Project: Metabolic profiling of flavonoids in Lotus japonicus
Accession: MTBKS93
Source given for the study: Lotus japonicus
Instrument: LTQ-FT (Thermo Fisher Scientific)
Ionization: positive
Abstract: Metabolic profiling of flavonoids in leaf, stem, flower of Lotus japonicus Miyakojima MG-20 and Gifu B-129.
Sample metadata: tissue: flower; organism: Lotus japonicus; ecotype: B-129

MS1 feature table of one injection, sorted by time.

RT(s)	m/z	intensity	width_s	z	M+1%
1760	377.0410	3.8e4	3	-	-
1761	641.1709	6.8e4	9	1	27
1761	406.2070	5.2e4	10	1	20
1762	378.0350	5.8e4	8	-	-
1762	411.1612	1.0e5	5	-	-
1763	365.1547	4.9e4	5	-	-
1765	867.2127	6.9e4	12	-	-
1766	1156.2791	4.6e4	11	1	43
1766	868.2161	3.4e4	11	-	-
1766	249.2058	3.1e4	6	-	-
1767	366.1586	4.1e4	7	-	-
1767	733.1970	2.2e4	10	-	-
1768	1155.2757	7.4e4	11	-	-
1768	376.0379	6.5e4	13	-	-
1769	348.1288	4.2e4	12	-	-
1769	757.1638	3.9e4	9	1	30
1769	714.2238	2.0e4	6	2	77
1770	717.2323	6.9e4	10	1	37
1770	386.0847	2.2e4	12	-	-
1770	712.2768	2.1e4	9	-	-
1770	540.6628	1.8e4	8	-	-
1771	770.2994	3.2e4	3	-	-
1771	1140.6036	2.6e4	4	-	-
1771	749.1697	5.4e4	9	1	33
1771	748.1620	1.7e4	8	-	-
1772	260.1127	2.9e4	14	-	-
1772	266.2324	2.7e4	13	-	-
1772	387.2012	2.0e4	8	-	-
1772	380.0312	6.5e4	3	-	-
1772	454.1544	3.5e4	7	-	-
1773	520.2288	3.2e4	8	1	26
1773	271.1877	2.1e4	13	-	-
1773	454.1217	2.0e4	5	2	45
1774	443.1310	4.2e4	8	2	40
1774	903.2874	3.5e4	9	1	53
1774	595.1443	2.4e4	10	1	22
1775	378.0350	6.3e4	27	-	-
1775	573.2288	4.8e4	11	1	33
1775	249.2058	3.6e4	6	-	-
1775	443.1260	2.0e4	8	2	86
